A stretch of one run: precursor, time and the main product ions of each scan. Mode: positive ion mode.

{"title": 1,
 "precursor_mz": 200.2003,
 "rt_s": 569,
 "peaks": [[199.164, 142], [199.193, 152], [200.199, 999], [200.233, 119]]}

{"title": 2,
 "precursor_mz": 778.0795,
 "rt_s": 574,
 "peaks": [[117.093, 257], [233.174, 75], [241.263, 83], [249.142, 67], [253.218, 89], [256.978, 79], [269.144, 96], [281.245, 278], [289.938, 77], [296.260, 133], [297.284, 69], [309.271, 185], [310.271, 84], [317.931, 84], [347.987, 89], [356.939, 78], [446.278, 71], [463.304, 78], [541.961, 120], [561.996, 77], [657.484, 93], [693.992, 999], [694.992, 275], [717.601, 93], [736.035, 400], [738.046, 103], [775.607, 67], [778.083, 397]]}

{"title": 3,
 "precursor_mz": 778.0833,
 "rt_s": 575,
 "peaks": [[93.073, 79], [95.085, 87], [115.074, 73], [153.004, 79], [175.136, 176], [211.160, 80], [233.153, 72], [235.992, 83], [241.207, 90], [241.940, 77], [245.932, 84], [254.215, 73], [254.990, 86], [281.249, 353], [291.216, 123], [292.055, 69], [309.283, 126], [399.987, 71], [411.358, 71], [429.956, 76], [449.971, 75], [541.973, 116], [561.969, 210], [693.990, 999], [736.036, 404], [758.572, 82], [775.564, 105], [778.087, 374]]}

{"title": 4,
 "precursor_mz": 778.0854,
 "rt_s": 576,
 "peaks": [[101.100, 152], [115.077, 136], [117.089, 126], [157.119, 79], [171.084, 74], [203.128, 82], [224.171, 100], [225.930, 120], [246.918, 87], [253.218, 198], [267.233, 168], [281.248, 248], [295.926, 93], [297.277, 176], [298.277, 79], [309.224, 81], [309.286, 100], [315.217, 81], [407.301, 81], [429.313, 76], [429.960, 100], [449.961, 191], [465.346, 115], [561.977, 160], [685.562, 79], [693.990, 999], [736.047, 254], [778.089, 519]]}

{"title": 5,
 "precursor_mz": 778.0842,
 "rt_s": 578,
 "peaks": [[115.075, 105], [117.091, 181], [177.097, 124], [199.171, 185], [201.136, 131], [225.925, 114], [227.199, 171], [244.134, 135], [261.711, 135], [281.251, 294], [283.264, 100], [297.931, 126], [309.282, 119], [317.944, 180], [326.275, 114], [339.203, 107], [409.265, 128], [429.946, 123], [449.958, 118], [469.964, 121], [561.974, 168], [693.998, 999], [694.981, 209], [696.014, 130], [716.596, 116], [736.033, 487], [775.568, 175], [778.083, 410]]}

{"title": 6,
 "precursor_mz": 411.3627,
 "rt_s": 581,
 "peaks": [[107.046, 69], [147.122, 73], [163.151, 69], [172.110, 99], [192.181, 72], [228.227, 77], [244.132, 89], [247.251, 35], [269.219, 78], [275.270, 158], [309.199, 78], [327.311, 53], [333.343, 43], [366.111, 54], [367.345, 53], [381.358, 30], [393.235, 64], [393.318, 65], [411.369, 999]]}

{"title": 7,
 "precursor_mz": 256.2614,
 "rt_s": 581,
 "peaks": [[79.049, 250], [123.077, 941], [171.104, 711], [238.132, 865], [254.264, 999]]}

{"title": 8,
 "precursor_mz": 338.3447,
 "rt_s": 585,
 "peaks": [[124.086, 254], [143.098, 91], [240.264, 394], [255.268, 388], [282.289, 466], [293.029, 230], [317.882, 242], [321.307, 357], [322.320, 260], [338.343, 999]]}

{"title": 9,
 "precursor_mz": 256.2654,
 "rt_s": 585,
 "peaks": [[113.087, 119], [125.097, 193], [133.085, 91], [195.139, 162], [256.266, 999]]}

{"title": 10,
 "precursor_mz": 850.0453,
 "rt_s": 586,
 "peaks": [[228.919, 31], [299.926, 74], [431.945, 38], [543.964, 40], [563.963, 33], [635.976, 33], [675.985, 133], [808.001, 999], [809.003, 84], [850.055, 353]]}

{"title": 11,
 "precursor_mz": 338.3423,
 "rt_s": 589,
 "peaks": [[113.060, 749], [153.093, 779], [219.182, 999], [265.080, 881], [291.207, 543], [319.187, 705], [336.285, 543]]}

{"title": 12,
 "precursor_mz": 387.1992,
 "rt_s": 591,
 "peaks": [[87.040, 130], [109.096, 235], [188.093, 174], [282.816, 112], [299.081, 138], [315.264, 174], [330.815, 177], [335.193, 134], [343.185, 72], [351.269, 181], [385.077, 174], [385.303, 159], [387.198, 999]]}

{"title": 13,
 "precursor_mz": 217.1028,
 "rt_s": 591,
 "peaks": [[156.994, 999]]}

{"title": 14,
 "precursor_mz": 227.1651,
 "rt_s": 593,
 "peaks": [[163.147, 652], [169.118, 999]]}

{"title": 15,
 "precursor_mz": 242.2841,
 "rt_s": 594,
 "peaks": [[133.976, 999], [201.188, 361]]}

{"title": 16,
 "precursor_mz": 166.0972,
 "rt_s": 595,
 "peaks": [[107.060, 28], [107.084, 28], [108.080, 16], [124.084, 260], [125.070, 75], [148.087, 53], [166.099, 999]]}

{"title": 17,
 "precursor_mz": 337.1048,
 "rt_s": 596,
 "peaks": [[148.085, 146], [200.859, 146], [226.947, 200], [236.896, 158], [290.927, 188], [335.209, 200], [337.101, 999]]}

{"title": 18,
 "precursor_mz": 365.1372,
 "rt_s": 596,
 "peaks": [[101.069, 30], [158.964, 411], [175.091, 69], [184.884, 353], [196.993, 160], [204.023, 132], [210.004, 157], [226.952, 607], [227.034, 132], [227.949, 193], [228.023, 152], [228.158, 182], [228.952, 124], [240.998, 138], [259.054, 55], [268.062, 999], [279.969, 86], [281.954, 77], [282.039, 152], [283.078, 160], [309.088, 858], [323.975, 121]]}

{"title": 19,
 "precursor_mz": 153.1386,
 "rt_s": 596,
 "peaks": [[109.076, 78], [153.141, 999]]}

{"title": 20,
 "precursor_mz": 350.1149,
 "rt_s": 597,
 "peaks": [[212.010, 46], [214.023, 42], [227.032, 66], [228.019, 38], [229.020, 83], [231.020, 39], [253.014, 32], [268.062, 770], [269.069, 123], [270.059, 203], [276.927, 35], [309.087, 999], [309.134, 62], [310.089, 128], [311.084, 214], [350.120, 37]]}

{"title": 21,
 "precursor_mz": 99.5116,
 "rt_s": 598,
 "peaks": [[92.948, 899], [97.010, 999], [97.962, 942]]}

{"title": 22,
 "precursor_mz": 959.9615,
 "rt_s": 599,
 "peaks": [[91.055, 39], [101.058, 18], [119.083, 23], [177.086, 19], [193.121, 22], [211.156, 28], [222.836, 22], [225.937, 29], [240.909, 24], [281.798, 19], [357.910, 25], [460.805, 23], [510.454, 34], [517.717, 21], [523.705, 21], [525.374, 36], [538.480, 17], [541.296, 29], [581.319, 26], [587.623, 19], [607.735, 29], [624.311, 21], [635.385, 22], [790.353, 19], [806.972, 20], [930.455, 22], [957.990, 41], [959.963, 999]]}

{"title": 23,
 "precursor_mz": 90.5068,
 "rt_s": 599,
 "peaks": [[87.004, 999], [87.503, 591], [88.006, 879]]}

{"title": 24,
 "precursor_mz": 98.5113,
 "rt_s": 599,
 "peaks": [[87.003, 999], [88.006, 109], [90.008, 149], [90.948, 235], [96.010, 222]]}

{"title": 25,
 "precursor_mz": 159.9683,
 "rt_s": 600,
 "peaks": [[97.965, 231], [113.962, 434], [114.969, 90], [115.981, 73], [130.973, 99], [131.969, 68], [132.965, 160], [133.970, 135], [133.992, 104], [135.076, 22], [141.956, 211], [143.994, 77], [146.959, 19], [149.982, 73], [153.949, 77], [157.024, 42], [159.967, 999]]}

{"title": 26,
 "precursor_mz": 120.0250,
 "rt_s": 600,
 "peaks": [[92.899, 259], [101.964, 999], [111.965, 169], [114.967, 571]]}

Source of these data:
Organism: Homo sapiens
Acquired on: maXis
Preparation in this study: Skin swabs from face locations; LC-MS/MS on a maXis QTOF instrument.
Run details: treatment: Colgate facial cleanser; material: facial skin swab; time: day 14, 24 hours after use
Project: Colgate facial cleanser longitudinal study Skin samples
